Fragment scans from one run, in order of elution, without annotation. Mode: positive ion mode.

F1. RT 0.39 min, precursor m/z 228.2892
115.068 59
116.960 78
128.946 78
143.956 78
145.930 78
149.988 76
155.017 73
166.090 92
167.068 100
170.938 76
188.023 64
189.948 63
209.077 61
209.112 64

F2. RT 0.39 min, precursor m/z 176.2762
98.031 43
98.098 40
111.103 52
112.113 53
116.054 46
120.110 51
129.113 86
130.120 49
132.067 42
138.121 100
141.085 42
158.941 45
159.111 43
161.009 43

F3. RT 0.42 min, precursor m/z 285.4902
107.087 69
122.058 51
152.044 58
196.882 11
204.062 100
211.108 89
240.232 80
245.008 71
250.050 62
265.208 67
265.256 71
268.040 51
283.257 65

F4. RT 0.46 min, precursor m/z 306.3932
132.097 37
147.076 41
167.073 44
175.070 100
189.006 49
215.139 20
219.129 33
220.137 59
227.891 41
229.121 34
244.090 49
244.943 44
249.101 39
288.156 26

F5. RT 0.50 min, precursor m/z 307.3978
175.067 61
176.079 71
177.073 64
199.934 54
204.034 54
211.857 74
219.009 61
219.049 70
221.030 59
227.087 72
272.870 70
288.153 100
289.150 84
305.154 62

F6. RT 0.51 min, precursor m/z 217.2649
116.963 45
132.097 36
134.168 33
136.004 44
138.044 26
139.037 37
139.967 25
157.081 100
157.103 40
158.963 38
171.988 26
174.991 32
176.124 41
193.981 51

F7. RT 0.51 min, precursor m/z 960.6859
261.135 62
328.938 61
414.455 100
496.977 70
506.237 62
521.916 64
629.862 57
688.905 61
777.112 54
820.079 79
852.040 59
867.763 54
872.816 56
958.030 54

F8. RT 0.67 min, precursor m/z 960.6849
238.948 67
320.051 49
507.724 67
509.932 47
594.914 55
681.692 65
693.796 67
764.848 78
827.469 73
839.761 100
868.455 59
899.073 49
922.018 49
957.999 63

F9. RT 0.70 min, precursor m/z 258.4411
154.960 92
176.996 88
189.026 100
217.002 59
218.008 98
223.038 96
225.142 65
240.020 100

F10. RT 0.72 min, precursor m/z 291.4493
117.998 91
142.124 88
151.013 98
160.132 86
160.187 86
161.134 89
176.079 86
213.979 100
219.173 81
251.083 74
265.130 75
273.218 70
289.106 84
289.221 86

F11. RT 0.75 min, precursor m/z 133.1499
112.028 91
113.959 36
114.089 90
116.072 100
131.166 80

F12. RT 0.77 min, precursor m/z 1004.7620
191.997 28
439.785 20
494.874 7
504.994 32
508.554 13
569.982 28
570.043 10
604.801 15
719.899 31
838.143 37
868.596 18
869.987 25
944.002 100
945.002 26

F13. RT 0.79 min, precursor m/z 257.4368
95.048 65
118.102 100
139.112 50
187.165 75
212.130 96
217.228 46
218.006 67
219.206 56
221.148 56
223.055 83
223.075 65
237.935 88
238.229 94
239.752 79

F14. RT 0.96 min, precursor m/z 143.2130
97.068 46
107.086 37
123.969 30
125.093 100
141.090 31

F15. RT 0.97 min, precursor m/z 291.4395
123.049 42
141.109 41
152.968 41
156.981 40
160.136 100
164.913 41
179.936 46
208.988 46
212.947 36
235.001 37
237.033 52
245.077 37
271.990 37
273.219 36

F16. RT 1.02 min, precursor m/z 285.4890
99.078 81
125.057 87
148.809 90
153.123 79
155.174 83
184.099 92
193.987 92
201.182 77
218.058 89
225.211 79
242.997 89
244.936 96
245.061 77
283.150 100

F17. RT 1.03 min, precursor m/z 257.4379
150.997 62
151.045 100
166.193 92
168.112 33
173.090 86
183.978 19
196.101 48
223.048 67
241.922 21

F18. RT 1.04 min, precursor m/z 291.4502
136.073 18
140.104 20
160.102 22
160.135 100
161.138 18
183.902 9
186.045 28
229.115 17
242.994 18
245.070 25
273.217 21
274.252 22
280.978 7

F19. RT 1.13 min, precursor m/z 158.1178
97.062 65
99.891 42
103.024 100
111.951 79
116.978 75
128.956 100
130.066 70
132.061 65
140.948 53
141.090 63
141.956 65
142.096 49
158.117 75

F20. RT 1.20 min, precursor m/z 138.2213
111.104 44
116.967 41
118.953 11
121.971 100
136.115 45

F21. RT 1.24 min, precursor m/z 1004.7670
270.022 35
366.926 26
381.387 20
479.892 20
483.538 19
500.786 44
654.923 16
778.761 23
788.003 30
855.901 22
919.000 20
929.203 18
943.986 100
997.659 18

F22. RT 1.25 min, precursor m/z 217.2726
116.963 61
121.060 94
126.951 100
163.165 22
171.005 61
176.143 92
176.933 82
183.980 94
186.925 35
187.140 76
187.928 88
198.026 94
198.953 100

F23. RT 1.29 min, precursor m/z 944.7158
235.816 61
357.005 63
402.812 100
514.850 91
549.968 78
570.927 93
571.103 22
748.262 70
812.860 48
896.010 17

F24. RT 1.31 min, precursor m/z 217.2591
132.001 78
133.866 100
173.082 55
174.991 60
180.949 76
184.010 66
190.868 66
201.193 86
215.124 67

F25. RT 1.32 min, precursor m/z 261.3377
168.063 95
174.991 56
195.005 100
219.931 84
220.991 54
237.037 65
241.124 61
243.034 47
244.118 63
244.180 70
259.158 70

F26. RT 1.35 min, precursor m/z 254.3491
111.961 78
112.033 94
135.114 100
159.117 42
197.838 38
211.961 72
213.011 88
221.030 66
232.064 92
237.217 66
237.744 28
243.292 12

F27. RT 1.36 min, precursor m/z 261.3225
145.964 64
155.032 9
166.979 100
198.110 64
199.094 38
207.135 69
215.171 84
218.017 16
223.043 58
225.074 75
232.076 72
233.029 34

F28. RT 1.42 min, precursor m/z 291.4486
97.100 84
114.087 29
118.024 67
121.894 29
131.848 65
160.136 89
161.136 49
178.926 31
201.163 100
206.980 35
273.217 65
289.211 36

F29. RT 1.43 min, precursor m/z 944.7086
170.120 91
333.959 81
543.967 85
588.377 94
627.767 57
633.823 40
696.352 89
719.985 79
755.776 100
768.838 40
790.828 47
797.966 68
801.218 60
855.797 40

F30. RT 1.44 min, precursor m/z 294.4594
92.012 31
102.091 38
127.162 27
157.138 32
160.133 100
161.138 31
180.869 31
200.131 23
208.006 41
235.041 23
237.223 26
239.127 24
266.996 35
274.209 20

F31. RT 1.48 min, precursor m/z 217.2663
103.096 75
137.097 79
154.995 23
156.981 62
160.142 86
171.008 64
175.001 61
181.128 64
184.102 20
194.103 100
195.954 77
205.056 38

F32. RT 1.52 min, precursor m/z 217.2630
96.083 62
118.920 62
173.009 67
174.993 100
194.944 75
200.072 77

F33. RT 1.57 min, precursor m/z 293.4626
96.050 30
107.087 23
123.043 25
139.963 24
142.122 32
160.133 100
161.129 28
187.053 18
203.920 22
204.927 23
233.080 24
246.955 21
247.099 29
273.216 31

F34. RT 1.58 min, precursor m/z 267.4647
100.990 40
118.084 42
131.004 54
135.124 36
139.145 51
153.052 41
177.010 100
185.926 43
206.048 42
227.021 41
229.031 39
255.876 53
265.069 45
265.247 41

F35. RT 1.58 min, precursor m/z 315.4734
217.119 78
222.040 91
227.024 100
253.993 74

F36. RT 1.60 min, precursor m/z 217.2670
141.970 88
147.105 100
186.925 85
193.046 71

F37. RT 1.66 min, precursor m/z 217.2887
115.019 75
115.084 100
121.065 67
130.997 84
170.972 98
174.986 57

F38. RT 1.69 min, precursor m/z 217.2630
105.032 61
105.983 20
134.945 54
144.082 100
158.964 42
173.130 45
173.968 55
174.985 43
183.102 53
187.018 64
197.956 37
199.948 41

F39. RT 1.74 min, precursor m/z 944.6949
295.115 92
386.874 88
425.037 71
430.922 69
438.801 54
583.335 100
653.004 67
653.925 90
682.950 87
689.088 65
744.908 58
769.936 52
786.944 54
822.452 60

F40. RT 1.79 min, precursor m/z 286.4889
140.113 58
144.102 82
146.104 72
149.062 62
177.158 70
193.995 100
212.017 90
220.020 88
239.020 57
243.224 70
244.968 57
249.036 80
265.075 87
268.158 78

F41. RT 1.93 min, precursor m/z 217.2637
128.983 29
137.864 29
144.079 100
145.086 31
157.078 34
158.080 30
170.060 36
177.002 33
186.928 35
187.122 34
195.003 37
197.123 44
202.119 42
215.089 28

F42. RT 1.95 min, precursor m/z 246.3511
131.002 25
140.038 96
187.099 87
207.129 100

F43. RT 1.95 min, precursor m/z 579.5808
127.041 52
197.081 66
220.129 66
289.076 44
291.079 51
372.043 38
382.048 51
401.010 40
404.096 48
409.083 100
488.213 38
499.919 49
508.075 60
531.547 74

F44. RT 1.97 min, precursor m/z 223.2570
128.942 46
131.002 42
141.957 100
142.968 49
143.980 44
181.927 44
181.989 39
182.950 47
182.983 48
183.970 41
191.055 47
195.102 45
204.930 42
221.071 49

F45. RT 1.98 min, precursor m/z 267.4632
111.112 58
120.084 72
167.107 76
175.937 84
177.000 76
209.075 64
211.128 54
216.138 98
220.953 66
247.099 52
250.007 72
265.107 100

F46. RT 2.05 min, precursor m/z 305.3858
82.879 39
122.041 59
137.060 100
152.042 53
154.080 42
172.100 53
185.013 44
199.184 50
207.035 40
212.040 53
233.144 34
259.056 45
277.017 57
283.046 39

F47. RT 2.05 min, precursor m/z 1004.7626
337.013 46
405.393 38
455.095 39
478.425 32
567.951 30
725.725 31
748.852 31
752.558 59
773.878 54
800.014 37
812.947 39
912.109 32
943.982 100
944.023 55

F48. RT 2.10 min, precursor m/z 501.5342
139.049 79
144.985 76
220.927 100
262.906 66
285.102 78
314.720 79
319.236 59
366.035 69
411.052 67
413.978 57
415.278 60
482.122 67
483.342 64
499.065 60

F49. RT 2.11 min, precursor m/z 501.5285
83.056 85
113.889 75
153.060 89
176.984 84
186.083 89
228.980 100
242.093 82
260.984 82
347.006 80
370.931 84
375.127 98
400.007 87
410.835 78
457.067 89

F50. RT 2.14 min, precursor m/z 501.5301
131.000 76
153.060 75
169.068 82
219.112 98
220.008 75
266.951 65
280.088 73
303.122 93
389.245 67
397.381 76
413.108 65
441.276 73
451.266 71
479.239 100

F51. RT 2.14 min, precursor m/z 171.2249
110.974 39
113.018 70
119.025 66
125.962 46
125.987 39
128.976 59
130.997 45
137.057 54
151.979 34
153.084 100
156.097 45
167.929 45
169.048 62

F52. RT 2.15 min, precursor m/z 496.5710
117.905 49
153.057 61
154.063 58
185.083 100
189.141 43
238.027 54
285.166 60
299.107 41
377.079 55
378.139 55
405.104 49
410.968 50
417.727 45
421.035 62

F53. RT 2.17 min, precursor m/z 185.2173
97.972 57
110.034 63
113.962 50
117.081 44
125.060 67
126.967 51
141.962 100
143.004 61
145.105 48
145.928 55
153.050 55
155.043 48
159.967 61
162.901 43

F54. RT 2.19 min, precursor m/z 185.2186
96.019 70
97.107 57
117.931 56
125.063 40
125.982 40
139.039 100
140.896 44
141.966 48
144.000 76
145.935 43
153.051 59
160.967 49
163.941 47
165.880 39

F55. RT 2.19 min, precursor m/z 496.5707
125.068 21
126.063 24
137.059 20
153.052 38
185.083 100
227.093 22
240.023 25
251.096 21
264.130 25
281.100 34
299.041 25
348.152 21
407.036 20
494.294 25

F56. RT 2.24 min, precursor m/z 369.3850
115.041 74
145.102 86
151.068 75
207.061 63
247.046 70
277.070 70
284.152 75
299.017 100
302.098 79
303.105 84
326.986 70
333.138 88
337.159 60
363.133 58

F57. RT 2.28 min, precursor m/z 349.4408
120.084 29
123.923 27
148.991 21
153.059 29
154.062 22
185.080 100
202.021 22
210.842 26
211.074 26
222.007 22
241.011 24
259.062 23
292.006 25
293.207 24

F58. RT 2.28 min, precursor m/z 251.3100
103.869 100
130.968 73
149.062 80
192.094 45
207.060 95
210.121 70
217.119 86
230.068 75
249.105 71

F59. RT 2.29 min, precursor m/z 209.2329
112.100 85
125.987 81
144.019 63
169.125 100
191.121 54
191.936 44
192.038 50
194.054 39

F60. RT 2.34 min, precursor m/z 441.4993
78.960 64
141.871 77
185.086 60
197.078 61
225.071 58
248.979 60
274.074 84
303.084 82
314.974 100
328.171 61
394.009 77
395.072 69
434.490 68
439.202 60

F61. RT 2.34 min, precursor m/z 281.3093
169.083 41
172.074 36
180.102 53
185.075 37
187.928 41
189.012 37
212.202 36
219.103 53
233.068 42
239.044 45
242.960 45
278.765 37
279.089 100
279.187 41

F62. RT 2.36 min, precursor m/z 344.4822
106.898 29
123.010 22
154.066 31
163.071 22
177.121 24
215.104 23
230.926 24
231.116 24
253.084 23
283.177 22
293.109 23
300.085 28
327.200 100
328.200 39

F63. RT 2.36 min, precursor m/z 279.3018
98.927 78
119.040 100
176.984 81
189.952 78
191.201 75
195.092 71
201.993 88
207.058 81
217.921 75
219.011 75
231.032 90
235.062 63
246.118 63
277.153 95

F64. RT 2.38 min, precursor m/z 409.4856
177.087 100
178.010 53
252.120 81
261.174 82
303.181 68
304.111 74
310.020 49
315.071 70
321.035 75
325.101 44
349.193 61
364.682 68
364.952 53
366.394 82

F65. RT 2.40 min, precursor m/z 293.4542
98.099 90
113.975 90
135.060 79
140.114 73
142.128 77
160.132 77
178.783 84
250.096 74
269.154 77
271.106 77
273.219 79
274.132 100
282.232 74
291.089 87

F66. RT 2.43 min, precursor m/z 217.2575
145.065 92
175.000 100
181.119 67
183.138 71
188.912 27
196.942 96
197.065 84

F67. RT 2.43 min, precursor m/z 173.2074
98.980 69
112.023 85
112.111 62
126.961 85
129.088 51
130.006 88
132.962 71
139.000 62
146.075 100
148.110 78
150.011 55
155.103 55
158.872 71
171.134 77

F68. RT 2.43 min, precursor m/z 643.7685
179.058 63
209.117 74
300.124 66
325.170 74
353.086 77
417.184 73
419.084 61
521.111 60
524.063 60
551.779 71
557.284 58
565.591 74
585.503 79
640.718 100

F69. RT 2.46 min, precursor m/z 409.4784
159.113 100
224.914 58
232.029 73
253.063 61
303.689 64
315.132 66
321.015 68
328.894 83
329.042 76
336.989 64
345.220 81
392.248 68
407.176 86
407.208 56

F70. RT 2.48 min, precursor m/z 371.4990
96.084 49
156.073 53
177.111 100
207.027 46
219.254 45
232.066 43
235.109 45
274.083 69
283.182 60
290.033 53
312.137 52
328.148 60
330.147 43
369.188 75

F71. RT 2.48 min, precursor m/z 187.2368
107.082 38
123.082 54
141.093 46
143.993 55
145.924 43
148.098 48
153.090 30
166.964 49
167.999 39
168.064 14
169.082 100
171.113 39

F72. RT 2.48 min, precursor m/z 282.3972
125.060 96
131.087 88
139.113 66
147.116 82
183.100 73
191.076 66
195.140 79
196.083 84
215.211 100
229.213 70
238.182 80
247.245 73
265.139 75
265.177 71

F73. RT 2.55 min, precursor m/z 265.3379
95.088 46
98.974 77
105.068 51
111.012 63
120.083 62
128.057 51
145.065 59
157.086 90
187.139 93
190.101 55
193.078 45
194.085 100
248.065 52
249.108 68

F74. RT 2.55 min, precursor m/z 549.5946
112.090 88
129.844 86
143.955 86
207.093 74
265.152 81
281.157 67
301.978 65
413.717 100
417.323 68
426.177 70
427.990 86
467.244 98
487.030 72
546.144 70

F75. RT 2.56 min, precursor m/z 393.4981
130.050 68
173.034 100
181.996 77
192.995 84
213.146 81
220.931 72
223.095 96
307.040 70
310.165 75
351.141 75
356.158 65
359.108 84
381.029 82
390.949 75

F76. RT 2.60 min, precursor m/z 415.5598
131.069 51
133.084 100
161.132 51
221.135 86
247.085 65
250.075 55
264.032 47
283.175 56
299.040 52
321.828 56
371.220 52
396.222 57
399.142 53
399.242 55

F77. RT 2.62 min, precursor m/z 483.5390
106.849 80
111.040 59
117.052 84
137.062 100
138.101 63
204.920 63
222.067 68
222.095 87
282.981 60
380.202 79
414.159 87
451.206 61
452.356 68
481.234 64

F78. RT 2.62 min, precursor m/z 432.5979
221.133 11
233.146 11
250.087 13
257.140 12
279.079 14
283.185 13
308.132 17
327.197 11
400.654 11
415.250 100
415.784 12
415.868 11
416.267 17
417.266 12

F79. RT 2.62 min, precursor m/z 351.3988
120.928 9
122.029 62
126.137 71
189.038 100
211.144 22
223.104 49
261.098 65
297.079 36
305.008 84
330.050 56
340.795 78
348.421 80
349.172 60

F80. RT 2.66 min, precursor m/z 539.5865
142.978 76
161.056 69
161.079 79
195.101 90
209.923 71
283.152 69
294.096 69
338.119 76
369.100 100
440.540 74
498.495 95
507.495 66
510.588 85
532.854 82

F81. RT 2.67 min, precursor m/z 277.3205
103.055 32
120.080 100
133.102 33
143.033 39
158.113 33
166.092 46
167.090 38
177.006 35
184.063 49
191.007 32
223.074 34
231.113 77
239.052 34
240.065 43

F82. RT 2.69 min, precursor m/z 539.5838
154.939 75
179.130 100
181.052 69
328.061 71
353.169 72
359.150 84
378.950 76
424.470 75
433.171 71
456.194 74
475.087 72
476.015 76
480.474 71
531.757 76

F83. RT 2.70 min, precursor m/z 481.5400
132.991 39
137.061 100
143.104 37
167.065 31
195.079 42
207.904 33
232.205 38
237.090 34
296.092 39
297.115 42
315.124 81
321.004 46
396.183 42
434.916 46

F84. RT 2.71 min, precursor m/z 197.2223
128.925 65
130.967 56
140.074 75
148.134 63
151.037 75
153.047 71
154.972 62
157.040 75
162.055 90
164.077 59
176.977 100
179.045 60
179.151 54
194.993 72

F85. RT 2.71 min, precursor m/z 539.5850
181.050 89
213.103 63
219.098 77
220.139 65
253.082 94
259.083 78
263.008 78
271.094 62
277.132 100
337.132 83
477.041 66
500.746 80
502.069 63
525.094 58

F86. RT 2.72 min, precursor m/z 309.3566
89.937 100
99.041 85
100.987 79
142.957 58
160.050 75
190.082 81
203.022 100
220.018 62
224.118 75
237.029 81
249.025 67
273.083 81
307.108 94
307.151 71

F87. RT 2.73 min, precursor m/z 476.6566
133.087 31
137.058 19
148.148 14
177.110 31
191.035 18
219.125 14
250.116 13
265.164 13
301.104 16
309.185 25
386.016 13
400.889 18
459.277 100
460.284 38

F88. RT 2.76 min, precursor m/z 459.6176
131.071 59
133.083 100
156.959 63
177.109 66
221.141 73
261.130 62
311.104 63
323.125 66
353.211 62
399.107 66
399.166 73
414.143 61
416.307 72
443.250 61

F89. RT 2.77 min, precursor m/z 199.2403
140.959 100
147.119 76
155.036 66
156.071 78
178.986 63
179.103 49
180.106 64
183.133 51

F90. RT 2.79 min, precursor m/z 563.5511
185.160 73
209.071 68
214.130 86
215.056 64
263.070 91
275.914 66
324.099 66
345.154 91
349.187 100
383.110 66
389.688 73
397.241 86
519.166 88
531.468 82

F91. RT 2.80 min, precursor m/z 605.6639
115.038 44
161.099 43
196.990 48
219.152 48
255.058 45
362.150 50
370.087 47
416.077 58
441.175 52
468.136 47
482.445 43
539.258 43
547.131 100
594.042 45

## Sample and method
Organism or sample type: Homo sapiens
MS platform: maXis
Preparation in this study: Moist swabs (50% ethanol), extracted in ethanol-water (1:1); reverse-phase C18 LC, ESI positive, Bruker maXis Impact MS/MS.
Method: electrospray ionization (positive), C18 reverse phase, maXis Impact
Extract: ethanol-water (1:1)
Clinical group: healthy
Material: skin swab
Project: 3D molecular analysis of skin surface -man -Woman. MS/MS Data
